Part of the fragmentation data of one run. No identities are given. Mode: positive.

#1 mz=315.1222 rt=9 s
105.0346 28 / 149.0595 100 / 150.0627 15 / 236.8883 3

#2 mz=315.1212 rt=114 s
105.0348 34 / 106.0390 5 / 131.8728 3 / 149.0587 100 / 150.0626 11

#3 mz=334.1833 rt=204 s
105.0334 26 / 123.0811 7 / 149.0589 100 / 150.0624 10 / 151.0666 5 / 195.0859 7

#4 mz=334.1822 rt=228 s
105.0340 17 / 123.0798 6 / 149.0165 4 / 149.0589 100 / 150.0611 11 / 195.0870 10

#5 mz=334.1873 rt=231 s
105.0339 18 / 123.0818 7 / 149.0599 100 / 150.0610 11 / 187.1011 4

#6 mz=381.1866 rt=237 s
101.0618 5 / 123.0432 5 / 138.0676 7 / 179.1023 6 / 195.0880 100 / 196.0899 16 / 209.0822 7 / 267.1228 11

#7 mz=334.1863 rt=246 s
105.0325 19 / 106.0391 5 / 123.0787 4 / 149.0590 100 / 149.0942 4 / 150.0630 10 / 169.0861 6 / 195.0858 6

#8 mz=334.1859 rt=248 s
105.0339 26 / 106.0378 6 / 111.0794 6 / 123.0785 6 / 138.0668 5 / 149.0592 100 / 150.0622 10 / 277.1419 7

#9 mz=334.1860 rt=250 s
97.0658 5 / 105.0336 24 / 123.0797 12 / 149.0595 100 / 149.9578 4 / 150.0620 7 / 195.0896 5

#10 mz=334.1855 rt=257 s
97.0645 8 / 101.0604 5 / 105.0335 43 / 111.0474 7 / 123.0425 5 / 149.0594 100 / 150.0614 14 / 277.1389 10

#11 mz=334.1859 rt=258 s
97.0658 10 / 101.0603 6 / 105.0336 32 / 109.0632 3 / 111.0810 4 / 123.0814 6 / 131.0711 8 / 149.0594 100 / 150.0608 11 / 169.0849 5 / 193.0847 5 / 195.0873 5

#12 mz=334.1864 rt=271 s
83.0884 5 / 105.0334 44 / 149.0590 100 / 150.0624 16 / 193.0786 5 / 195.0903 7

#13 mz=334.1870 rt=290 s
105.0343 21 / 149.0587 100 / 150.0621 8 / 165.0901 5 / 195.0867 7 / 249.1081 4 / 277.1429 7

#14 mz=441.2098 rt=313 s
111.0818 9 / 123.0418 14 / 137.0553 9 / 138.0686 9 / 163.0718 8 / 181.0812 9 / 183.0618 12 / 195.0860 100 / 196.0927 14 / 197.0770 12 / 209.0783 8 / 237.1104 9 / 251.1225 8 / 253.1030 15

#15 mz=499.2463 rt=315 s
123.0412 19 / 125.0189 5 / 137.0594 8 / 181.0836 11 / 195.0874 100 / 196.0895 9 / 197.0783 7 / 209.0785 7 / 211.0932 5 / 251.1259 10 / 255.1168 6 / 281.1341 6 / 295.1507 8 / 309.1692 7

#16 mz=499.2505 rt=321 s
123.0413 32 / 137.0588 10 / 138.0636 10 / 165.0514 13 / 179.0750 9 / 181.0854 19 / 195.0873 100 / 196.0887 17 / 209.0792 11 / 223.0924 11 / 237.1078 11 / 239.1261 8 / 311.1525 8 / 497.2423 10

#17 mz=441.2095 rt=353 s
95.0476 8 / 97.0650 7 / 121.0622 11 / 123.0422 22 / 123.0811 13 / 177.0884 8 / 179.0709 7 / 193.0861 9 / 195.0872 100 / 196.0919 9 / 221.1116 8 / 223.0909 7 / 237.1076 11 / 351.2226 7

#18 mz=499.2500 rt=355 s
121.0620 10 / 123.0418 19 / 123.0815 12 / 179.0685 9 / 179.1025 12 / 181.0827 17 / 193.0822 8 / 195.0880 100 / 196.0907 22 / 197.0776 11 / 223.0939 9 / 255.1191 9 / 281.1357 8 / 309.1722 9

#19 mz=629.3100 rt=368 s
123.0407 20 / 137.0591 10 / 163.0715 10 / 179.0717 10 / 179.1039 8 / 181.0845 13 / 195.0877 100 / 196.0894 13 / 197.0802 16 / 209.0771 16 / 237.1117 13 / 253.1035 11 / 311.1437 15 / 323.1414 14

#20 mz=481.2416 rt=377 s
123.0404 15 / 138.0651 10 / 165.0835 8 / 179.0682 7 / 179.1052 8 / 181.0802 14 / 195.0872 100 / 196.0875 9 / 209.0770 7 / 237.1104 8 / 238.1138 8 / 295.1182 8 / 351.1719 8 / 481.2422 7

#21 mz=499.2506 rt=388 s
121.1034 6 / 123.0432 10 / 123.0816 6 / 137.0583 6 / 163.0737 6 / 165.0507 8 / 181.0835 13 / 193.0818 6 / 195.0875 100 / 196.0906 11 / 197.0747 8 / 239.1348 6 / 251.1237 6 / 295.1558 8

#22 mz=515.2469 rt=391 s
109.0662 8 / 123.0422 26 / 123.0795 17 / 137.0546 17 / 137.0982 12 / 139.0742 11 / 165.0519 9 / 181.0839 13 / 195.0872 100 / 197.0790 15 / 209.0776 11 / 255.1204 11 / 295.1517 9 / 353.1520 9

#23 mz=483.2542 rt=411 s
123.0418 17 / 123.0804 14 / 124.0383 8 / 157.0152 11 / 163.0738 10 / 179.1034 11 / 195.0866 100 / 196.0885 16 / 237.1107 10 / 239.1259 6 / 253.1405 7 / 267.1178 11 / 295.1161 6 / 327.1420 8

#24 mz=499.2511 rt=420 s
121.0640 6 / 123.0421 13 / 137.0577 6 / 138.0663 10 / 181.0836 9 / 195.0882 100 / 196.0888 11 / 197.0774 8 / 209.0767 6 / 237.1140 6 / 255.1212 7 / 267.1208 6 / 295.1488 5 / 309.1658 7

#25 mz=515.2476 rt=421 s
113.0584 10 / 121.0628 10 / 123.0412 35 / 123.0807 13 / 137.0575 11 / 165.0528 9 / 181.0818 17 / 195.0883 100 / 196.0887 9 / 223.0923 13 / 237.1074 9 / 255.1225 13 / 297.1330 11 / 325.1631 9

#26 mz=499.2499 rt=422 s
97.0668 6 / 121.0612 8 / 123.0407 21 / 123.0815 10 / 135.0764 6 / 165.0868 8 / 179.1030 9 / 181.0794 8 / 195.0871 100 / 196.0895 16 / 237.1085 15 / 253.1406 10 / 255.1194 10 / 309.1588 6

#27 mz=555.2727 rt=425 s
113.0610 5 / 123.0409 13 / 181.0834 9 / 193.0827 9 / 195.0871 100 / 196.0935 22 / 197.0782 5 / 209.0812 9 / 237.1081 7 / 267.1184 5 / 295.1187 6 / 295.1493 8 / 311.1454 8 / 427.2362 5

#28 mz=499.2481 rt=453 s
123.0411 23 / 137.0542 9 / 179.0692 16 / 181.0810 15 / 193.0824 8 / 195.0873 100 / 196.0901 17 / 209.0754 8 / 211.0910 8 / 223.0970 12 / 237.1086 12 / 251.1237 8 / 255.1176 10 / 295.1490 9

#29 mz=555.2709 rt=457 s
123.0423 14 / 123.0786 8 / 137.0576 8 / 138.0638 7 / 181.0822 17 / 195.0870 100 / 223.0995 7 / 237.1109 11 / 255.1176 13 / 267.1196 9 / 293.1734 8 / 295.1156 9 / 309.1282 10 / 311.1467 7

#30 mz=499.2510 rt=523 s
123.0424 49 / 137.0558 19 / 179.1041 17 / 181.0819 30 / 183.0631 13 / 195.0871 100 / 196.0925 11 / 197.0775 19 / 209.0813 13 / 223.0922 17 / 235.1290 20 / 237.1108 22 / 255.1192 25 / 267.1182 17

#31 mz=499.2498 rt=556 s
123.0416 57 / 137.0564 29 / 138.0640 15 / 177.0883 18 / 181.0837 43 / 195.0874 100 / 196.0901 14 / 197.0778 17 / 237.1081 34 / 253.1035 20 / 255.1181 23 / 295.1517 21 / 309.1679 14 / 499.2499 17

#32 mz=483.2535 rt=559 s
121.0628 26 / 123.0409 91 / 137.0555 19 / 179.0658 22 / 181.0837 29 / 183.0633 18 / 195.0876 100 / 197.0768 23 / 209.0783 33 / 223.0952 24 / 237.1078 33 / 267.1204 25 / 295.1529 23 / 481.2784 20

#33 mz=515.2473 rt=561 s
123.0410 62 / 137.0568 32 / 138.0649 19 / 179.0674 20 / 181.0827 36 / 193.0843 20 / 195.0883 100 / 196.0879 17 / 197.0777 23 / 209.0772 25 / 237.1084 35 / 253.1064 16 / 253.1394 13 / 255.1194 26

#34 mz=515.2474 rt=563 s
123.0413 58 / 137.0574 27 / 179.0672 15 / 181.0823 31 / 183.0636 24 / 195.0882 100 / 197.0789 30 / 209.0783 14 / 211.0939 14 / 223.0942 14 / 237.1091 29 / 251.1236 18 / 255.1207 23 / 267.1187 17

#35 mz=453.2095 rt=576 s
121.0626 16 / 123.0411 36 / 137.0578 21 / 177.0867 14 / 181.0821 12 / 193.0801 20 / 195.0875 100 / 207.0982 14 / 209.0771 23 / 223.0923 13 / 249.1091 13 / 251.1254 12 / 263.1226 12 / 267.1196 20

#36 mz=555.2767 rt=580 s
123.0406 30 / 137.0579 17 / 181.0840 16 / 195.0880 100 / 197.0789 15 / 209.0788 14 / 221.1158 11 / 223.0918 14 / 235.1295 10 / 237.1092 13 / 251.1252 10 / 253.1031 12 / 255.1168 14 / 295.1502 11

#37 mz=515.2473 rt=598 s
121.0623 17 / 123.0417 82 / 137.0567 44 / 181.0825 48 / 193.0848 16 / 195.0880 100 / 196.0880 26 / 197.0757 20 / 209.0769 26 / 223.0914 16 / 237.1101 33 / 253.1418 16 / 255.1197 40 / 311.1505 21

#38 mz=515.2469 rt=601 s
123.0408 58 / 137.0572 24 / 165.0517 14 / 181.0826 41 / 183.0619 19 / 193.0833 18 / 195.0877 100 / 197.0784 25 / 209.0775 16 / 223.0940 12 / 237.1085 16 / 255.1192 27 / 267.1193 23 / 269.1338 12

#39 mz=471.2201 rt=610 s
121.0629 19 / 123.0421 53 / 137.0562 29 / 181.0829 50 / 193.0836 20 / 195.0883 100 / 197.0781 27 / 207.0971 19 / 209.0787 49 / 223.0934 29 / 235.1314 19 / 255.1184 24 / 267.1194 25 / 469.2399 26

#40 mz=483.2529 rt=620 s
121.0625 22 / 123.0411 41 / 137.0549 15 / 179.1034 16 / 181.0810 28 / 193.0825 18 / 195.0878 100 / 209.0767 27 / 223.0933 29 / 235.1292 16 / 237.1076 31 / 255.1186 18 / 481.2419 15 / 483.2540 23

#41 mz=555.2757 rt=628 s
123.0409 27 / 137.0577 14 / 181.0833 30 / 193.0823 14 / 195.0877 100 / 197.0779 15 / 223.0928 18 / 237.1108 12 / 253.1035 14 / 255.1195 17 / 281.1361 10 / 295.1125 11 / 295.1509 12 / 555.2762 10

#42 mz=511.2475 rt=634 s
123.0409 23 / 137.0576 19 / 138.0632 10 / 181.0830 25 / 193.0838 11 / 195.0881 100 / 197.0771 11 / 209.0779 32 / 223.0910 15 / 237.1102 16 / 253.1057 15 / 267.1195 21 / 509.2336 11 / 511.2510 11

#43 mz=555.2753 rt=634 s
123.0408 33 / 137.0568 19 / 181.0826 29 / 195.0883 100 / 196.0910 10 / 197.0792 10 / 209.0787 14 / 223.0927 15 / 237.1107 18 / 251.1255 11 / 255.1181 13 / 295.1499 13 / 311.1443 11 / 313.1601 10

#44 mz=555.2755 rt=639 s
123.0417 69 / 137.0568 27 / 181.0824 41 / 195.0875 100 / 196.0890 17 / 197.0773 22 / 223.0914 19 / 237.1066 19 / 255.1174 22 / 267.1181 19 / 295.1506 17 / 309.1289 18 / 311.1449 17 / 313.1616 20

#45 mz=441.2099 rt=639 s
121.0622 34 / 123.0424 100 / 137.0561 37 / 179.1046 37 / 181.0831 65 / 183.0613 33 / 193.0834 39 / 195.0919 53 / 197.0776 25 / 209.0790 37 / 223.0927 34 / 237.1105 35 / 251.1234 28 / 255.1201 46

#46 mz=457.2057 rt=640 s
121.0629 39 / 123.0416 100 / 137.0577 81 / 165.0512 32 / 181.0818 55 / 183.0625 51 / 195.0906 61 / 197.0784 46 / 209.0777 34 / 237.1097 41 / 255.1200 65 / 267.1186 38 / 269.1375 32 / 455.2275 32

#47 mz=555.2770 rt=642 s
123.0420 65 / 137.0573 32 / 179.1037 20 / 181.0829 40 / 195.0885 100 / 197.0773 19 / 209.0784 25 / 221.1152 19 / 223.0938 24 / 235.1302 25 / 237.1089 34 / 251.1243 24 / 255.1212 21 / 267.1187 21

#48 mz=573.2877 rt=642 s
123.0420 100 / 137.0568 51 / 181.0836 81 / 193.0846 29 / 195.0891 79 / 197.0774 44 / 209.0775 37 / 211.0937 29 / 237.1086 40 / 251.1246 29 / 253.1038 27 / 255.1207 45 / 329.1583 42 / 571.5060 65

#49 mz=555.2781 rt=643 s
123.0411 79 / 137.0563 34 / 181.0814 49 / 195.0884 100 / 197.0774 29 / 209.0773 25 / 223.0932 23 / 235.1277 17 / 237.1098 30 / 251.1251 19 / 295.1517 22 / 309.1670 20 / 311.1454 24 / 313.1625 20

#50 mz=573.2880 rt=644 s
123.0412 100 / 137.0571 58 / 181.0829 86 / 193.0830 32 / 195.0885 83 / 197.0780 53 / 211.0948 47 / 237.1087 51 / 253.1392 39 / 255.1186 40 / 267.1208 34 / 313.1591 39 / 329.1565 59 / 571.5071 63

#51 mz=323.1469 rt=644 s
121.0636 10 / 123.0415 24 / 137.0559 10 / 183.0623 19 / 191.0656 19 / 193.0846 24 / 197.0824 10 / 209.0761 15 / 251.1255 26 / 263.1595 9 / 265.1056 9 / 321.1324 16 / 321.1646 23 / 323.1458 100

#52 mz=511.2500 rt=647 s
121.0631 27 / 123.0404 69 / 137.0574 35 / 181.0836 36 / 193.0824 28 / 195.0883 100 / 197.0779 22 / 209.0766 50 / 223.0911 36 / 237.1096 32 / 251.1228 32 / 255.1209 25 / 267.1197 28 / 325.1610 22

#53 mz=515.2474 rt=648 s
121.0613 35 / 123.0410 100 / 137.0568 82 / 179.0683 31 / 181.0825 62 / 183.0625 32 / 193.0821 31 / 195.0956 97 / 197.0780 67 / 209.0748 28 / 237.1095 43 / 255.1199 71 / 311.1461 28 / 325.1585 27

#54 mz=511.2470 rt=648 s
123.0413 71 / 137.0582 23 / 181.0840 45 / 193.0820 23 / 195.0896 100 / 209.0772 50 / 221.1128 23 / 223.0926 31 / 235.1300 22 / 237.1099 24 / 249.1083 25 / 265.1043 21 / 267.1205 44 / 279.1194 23

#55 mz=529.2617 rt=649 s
121.0634 27 / 123.0408 100 / 137.0566 69 / 181.0829 48 / 193.0825 44 / 195.0900 65 / 197.0785 50 / 209.0777 39 / 211.0926 26 / 237.1090 41 / 255.1204 40 / 267.1223 45 / 271.1150 28 / 283.1155 24

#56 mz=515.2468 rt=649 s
123.0417 100 / 137.0571 42 / 179.0671 28 / 181.0829 52 / 183.0616 24 / 195.0927 79 / 197.0776 51 / 209.0777 30 / 211.0933 28 / 237.1095 44 / 251.1237 30 / 255.1185 43 / 267.1195 24 / 269.1360 31

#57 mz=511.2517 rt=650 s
123.0417 66 / 137.0580 35 / 163.0712 21 / 179.0670 21 / 181.0834 26 / 183.0610 18 / 193.0815 18 / 195.0878 100 / 209.0769 40 / 223.0917 22 / 255.1223 20 / 265.1066 16 / 267.1198 24 / 323.1467 17

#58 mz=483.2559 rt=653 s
121.0622 25 / 123.0416 100 / 137.0570 33 / 179.0676 28 / 181.0827 82 / 195.0896 85 / 209.0798 39 / 223.0944 43 / 235.1289 26 / 237.1087 53 / 255.1196 28 / 295.1495 38 / 481.2408 28 / 483.2561 29

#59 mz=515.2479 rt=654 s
123.0407 100 / 137.0566 47 / 181.0829 73 / 183.0619 29 / 195.0934 87 / 197.0773 40 / 209.0763 37 / 211.0963 30 / 223.0935 27 / 237.1090 44 / 251.1251 35 / 255.1205 58 / 269.1369 28 / 325.1610 31

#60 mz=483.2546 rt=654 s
121.0625 35 / 123.0412 100 / 137.0568 36 / 181.0836 63 / 193.0836 45 / 195.0943 58 / 209.0771 36 / 223.0939 40 / 235.1310 30 / 237.1086 72 / 251.1259 36 / 295.1499 39 / 351.1787 33 / 483.2559 38

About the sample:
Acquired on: maXis
Run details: run type: blank
Data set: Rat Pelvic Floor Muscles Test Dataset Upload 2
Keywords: rat, pelvic floor muscles, pregnancy
Repository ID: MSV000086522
